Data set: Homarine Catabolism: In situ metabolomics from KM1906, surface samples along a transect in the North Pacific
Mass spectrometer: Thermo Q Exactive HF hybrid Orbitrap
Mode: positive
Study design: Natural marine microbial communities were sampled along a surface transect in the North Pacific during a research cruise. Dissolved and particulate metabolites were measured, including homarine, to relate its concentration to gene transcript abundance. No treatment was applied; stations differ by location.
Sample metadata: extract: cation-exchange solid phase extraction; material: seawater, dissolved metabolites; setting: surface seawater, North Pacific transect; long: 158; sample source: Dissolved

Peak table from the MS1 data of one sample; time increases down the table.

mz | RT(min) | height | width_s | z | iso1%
300.170 | 1.82 | 5.0e4 | 11 | - | -
117.091 | 1.82 | 4.9e4 | 8 | - | -
367.332 | 1.82 | 3.9e4 | 6 | - | -
136.076 | 1.82 | 3.9e4 | 14 | - | -
176.107 | 1.82 | 3.4e4 | 12 | - | -
288.290 | 1.82 | 3.3e4 | 45 | - | -
168.139 | 1.82 | 3.3e4 | 17 | - | -
164.107 | 1.82 | 3.1e4 | 30 | - | -
314.148 | 1.82 | 2.9e4 | 27 | - | -
218.175 | 1.82 | 2.7e4 | 8 | - | -
153.128 | 1.82 | 1.9e4 | 34 | - | -
100.040 | 1.82 | 1.6e4 | 6 | - | -
286.157 | 1.83 | 4.9e4 | 12 | - | -
288.113 | 1.83 | 4.4e4 | 68 | - | -
141.091 | 1.83 | 4.3e4 | 9 | - | -
158.097 | 1.83 | 3.1e4 | 19 | - | -
432.281 | 1.83 | 3.0e4 | 10 | - | -
174.149 | 1.83 | 2.5e4 | 19 | - | -
273.181 | 1.83 | 2.3e4 | 9 | - | -
170.154 | 1.83 | 2.3e4 | 26 | - | -
223.154 | 1.83 | 2.2e4 | 8 | - | -
199.133 | 1.83 | 1.9e4 | 17 | - | -
213.065 | 1.83 | 1.9e4 | 7 | - | -
182.082 | 1.83 | 1.8e4 | 8 | - | -
104.037 | 1.83 | 1.5e4 | 9 | - | -
199.170 | 1.85 | 2.9e4 | 59 | - | -
238.180 | 1.85 | 2.8e4 | 12 | - | -
228.160 | 1.85 | 2.6e4 | 17 | - | -
112.112 | 1.85 | 2.2e4 | 9 | - | -
290.197 | 1.85 | 2.0e4 | 12 | - | -
354.994 | 1.85 | 1.9e4 | 10 | - | -
127.076 | 1.85 | 1.9e4 | 31 | - | -
236.128 | 1.85 | 1.8e4 | 8 | - | -
342.108 | 1.87 | 5.7e4 | 27 | - | -
229.191 | 1.87 | 5.0e4 | 8 | - | -
111.067 | 1.87 | 3.7e4 | 12 | - | -
139.112 | 1.87 | 3.6e4 | 29 | - | -
105.070 | 1.87 | 3.1e4 | 43 | - | -
133.084 | 1.87 | 2.9e4 | 13 | - | -
255.075 | 1.87 | 2.9e4 | 29 | - | -
355.369 | 1.87 | 2.6e4 | 90 | - | -
303.191 | 1.87 | 2.4e4 | 9 | - | -
356.280 | 1.87 | 2.2e4 | 55 | - | -
156.991 | 1.87 | 2.1e4 | 22 | - | -
493.328 | 1.87 | 1.7e4 | 34 | - | -
302.185 | 1.88 | 5.1e4 | 10 | - | -
128.107 | 1.88 | 4.9e4 | 30 | - | -
139.076 | 1.88 | 4.5e4 | 11 | - | -
162.092 | 1.88 | 3.8e4 | 10 | - | -
332.186 | 1.88 | 3.4e4 | 18 | - | -
166.123 | 1.88 | 2.9e4 | 17 | - | -
159.113 | 1.88 | 2.8e4 | 5 | - | -
120.056 | 1.88 | 2.5e4 | 10 | - | -
86.085 | 1.88 | 2.3e4 | 113 | - | -
157.097 | 1.88 | 2.2e4 | 12 | - | -
134.097 | 1.88 | 1.8e4 | 13 | - | -
264.069 | 1.88 | 1.8e4 | 6 | - | -
195.092 | 1.90 | 4.1e4 | 10 | - | -
182.139 | 1.90 | 4.1e4 | 8 | - | -
327.202 | 1.90 | 3.9e4 | 8 | - | -
324.167 | 1.90 | 3.9e4 | 10 | - | -
314.181 | 1.90 | 3.3e4 | 8 | - | -
680.481 | 1.90 | 2.6e4 | 109 | - | -
258.170 | 1.90 | 2.5e4 | 8 | - | -
215.176 | 1.90 | 2.3e4 | 10 | - | -
78.956 | 1.90 | 2.1e4 | 14 | - | -
334.945 | 1.90 | 1.9e4 | 8 | - | -
203.107 | 1.90 | 1.8e4 | 9 | - | -
391.233 | 1.90 | 1.7e4 | 7 | - | -
144.081 | 1.91 | 6.2e4 | 8 | - | -
152.107 | 1.91 | 4.7e4 | 13 | - | -
156.081 | 1.91 | 2.9e4 | 10 | - | -
301.178 | 1.91 | 2.9e4 | 10 | - | -
293.150 | 1.91 | 2.7e4 | 6 | - | -
267.180 | 1.91 | 2.4e4 | 7 | - | -
122.060 | 1.91 | 2.1e4 | 6 | - | -
164.067 | 1.91 | 1.8e4 | 14 | - | -
157.170 | 1.91 | 1.5e4 | 18 | - | -
346.175 | 1.93 | 3.8e4 | 14 | - | -
183.149 | 1.93 | 2.5e4 | 98 | - | -
123.041 | 1.93 | 2.2e4 | 29 | - | -
196.155 | 1.95 | 3.7e4 | 7 | - | -
125.060 | 1.95 | 3.5e4 | 7 | - | -
339.088 | 1.95 | 2.4e4 | 19 | - | -
126.092 | 1.96 | 7.3e4 | 10 | - | -
154.086 | 1.96 | 4.2e4 | 16 | - | -
130.065 | 1.96 | 3.9e4 | 16 | - | -
270.155 | 1.96 | 3.3e4 | 4 | - | -
232.191 | 1.96 | 1.8e4 | 8 | - | -
345.169 | 1.98 | 5.5e4 | 9 | - | -
121.102 | 1.98 | 3.9e4 | 29 | - | -
125.096 | 1.98 | 3.8e4 | 14 | - | -
116.053 | 1.98 | 2.5e4 | 19 | - | -
192.160 | 1.98 | 2.3e4 | 7 | - | -
187.133 | 1.98 | 1.5e4 | 5 | - | -
159.031 | 1.98 | 1.5e4 | 11 | - | -
179.128 | 1.99 | 7.2e4 | 9 | - | -
285.148 | 1.99 | 3.3e4 | 9 | - | -
161.038 | 1.99 | 3.1e4 | 6 | - | -
375.205 | 1.99 | 2.4e4 | 9 | - | -
319.973 | 1.99 | 2.4e4 | 4 | - | -
191.111 | 1.99 | 2.2e4 | 7 | - | -
106.066 | 1.99 | 2.2e4 | 18 | - | -
243.207 | 1.99 | 1.8e4 | 8 | - | -
223.154 | 1.99 | 1.5e4 | 8 | - | -
133.064 | 1.99 | 1.5e4 | 7 | - | -
168.066 | 2.01 | 6.9e4 | 7 | - | -
220.155 | 2.01 | 3.4e4 | 9 | - | -
148.076 | 2.01 | 3.1e4 | 16 | - | -
369.135 | 2.02 | 5.4e4 | 32 | - | -
222.149 | 2.02 | 2.7e4 | 31 | - | -
296.171 | 2.02 | 2.3e4 | 7 | - | -
384.146 | 2.02 | 2.0e4 | 10 | - | -
302.023 | 2.02 | 2.0e4 | 4 | - | -
120.081 | 2.02 | 1.6e4 | 8 | - | -
343.296 | 2.04 | 5.4e4 | 31 | - | -
177.102 | 2.04 | 3.3e4 | 17 | - | -
85.065 | 2.04 | 2.8e4 | 12 | - | -
183.030 | 2.04 | 2.0e4 | 13 | - | -
209.154 | 2.04 | 2.0e4 | 7 | - | -
411.057 | 2.04 | 1.9e4 | 9 | - | -
425.267 | 2.04 | 1.7e4 | 6 | - | -
138.085 | 2.05 | 3.5e4 | 23 | - | -
297.147 | 2.05 | 2.3e4 | 9 | - | -
113.060 | 2.05 | 2.1e4 | 8 | - | -
180.175 | 2.07 | 2.9e4 | 7 | - | -
181.134 | 2.07 | 2.8e4 | 12 | - | -
248.128 | 2.07 | 2.2e4 | 7 | - | -
296.141 | 2.08 | 6.0e4 | 13 | - | -
189.114 | 2.08 | 5.5e4 | 30 | - | -
117.091 | 2.08 | 5.5e4 | 6 | - | -
359.210 | 2.08 | 4.6e4 | 11 | - | -
191.092 | 2.08 | 3.4e4 | 4 | - | -
179.118 | 2.08 | 2.7e4 | 25 | - | -
172.040 | 2.08 | 2.3e4 | 6 | - | -
205.098 | 2.08 | 2.1e4 | 6 | - | -
360.215 | 2.08 | 2.0e4 | 11 | - | -
199.144 | 2.08 | 2.0e4 | 11 | - | -
169.134 | 2.08 | 1.8e4 | 14 | - | -
148.039 | 2.08 | 1.6e4 | 5 | - | -
236.129 | 2.08 | 1.6e4 | 7 | - | -
138.092 | 2.10 | 7.4e4 | 17 | - | -
172.133 | 2.10 | 5.8e4 | 29 | - | -
117.103 | 2.10 | 5.6e4 | 8 | - | -
175.084 | 2.10 | 4.8e4 | 8 | - | -
155.070 | 2.10 | 2.9e4 | 16 | - | -
340.259 | 2.10 | 2.5e4 | 7 | - | -
312.041 | 2.10 | 2.3e4 | 17 | - | -
112.112 | 2.10 | 2.3e4 | 81 | - | -
192.096 | 2.10 | 2.3e4 | 8 | - | -
360.181 | 2.10 | 2.1e4 | 6 | - | -
394.353 | 2.10 | 1.7e4 | 9 | - | -
155.118 | 2.12 | 6.2e4 | 13 | - | -
284.978 | 2.12 | 5.4e4 | 4 | - | -
160.076 | 2.12 | 3.3e4 | 11 | - | -
182.139 | 2.12 | 2.7e4 | 4 | - | -
208.170 | 2.12 | 2.5e4 | 37 | - | -
344.207 | 2.12 | 2.4e4 | 9 | - | -
191.082 | 2.12 | 1.9e4 | 7 | - | -
177.112 | 2.12 | 1.9e4 | 6 | - | -
338.057 | 2.12 | 1.7e4 | 12 | - | -
183.113 | 2.13 | 5.5e4 | 14 | - | -
157.076 | 2.13 | 5.4e4 | 8 | - | -
160.133 | 2.13 | 4.1e4 | 27 | - | -
312.230 | 2.13 | 4.1e4 | 15 | - | -
240.181 | 2.13 | 3.9e4 | 6 | - | -
271.167 | 2.13 | 3.4e4 | 10 | - | -
514.138 | 2.13 | 2.7e4 | 6 | - | -
191.111 | 2.13 | 2.4e4 | 5 | - | -
226.054 | 2.13 | 2.3e4 | 31 | - | -
493.328 | 2.13 | 1.8e4 | 8 | - | -
289.122 | 2.15 | 6.9e4 | 6 | - | -
143.118 | 2.15 | 6.5e4 | 8 | - | -
134.091 | 2.15 | 5.0e4 | 7 | - | -
440.045 | 2.15 | 4.3e4 | 4 | - | -
250.087 | 2.15 | 2.4e4 | 9 | - | -
735.131 | 2.15 | 2.1e4 | 5 | - | -
136.100 | 2.16 | 7.5e4 | 7 | - | -
781.282 | 2.16 | 6.5e4 | 4 | - | -
452.117 | 2.16 | 5.8e4 | 4 | - | -
435.090 | 2.16 | 5.7e4 | 4 | - | -
264.115 | 2.16 | 4.3e4 | 5 | - | -
113.079 | 2.16 | 4.2e4 | 8 | - | -
235.075 | 2.16 | 4.0e4 | 4 | - | -
213.113 | 2.16 | 1.9e4 | 8 | - | -
122.060 | 2.18 | 2.7e4 | 17 | - | -
463.230 | 2.18 | 2.1e4 | 5 | - | -
246.080 | 2.18 | 1.9e4 | 4 | - | -
181.026 | 2.20 | 6.7e4 | 5 | - | -
195.065 | 2.20 | 6.3e4 | 4 | - | -
165.103 | 2.20 | 3.6e4 | 21 | - | -
161.071 | 2.20 | 2.9e4 | 7 | - | -
155.107 | 2.21 | 5.9e4 | 7 | - | -
243.134 | 2.21 | 4.8e4 | 9 | - | -
240.123 | 2.21 | 4.5e4 | 7 | - | -
209.129 | 2.21 | 3.6e4 | 14 | - | -
344.160 | 2.21 | 3.2e4 | 4 | - | -
119.050 | 2.21 | 2.7e4 | 8 | - | -
226.144 | 2.21 | 2.6e4 | 26 | - | -
258.279 | 2.21 | 2.4e4 | 5 | - | -
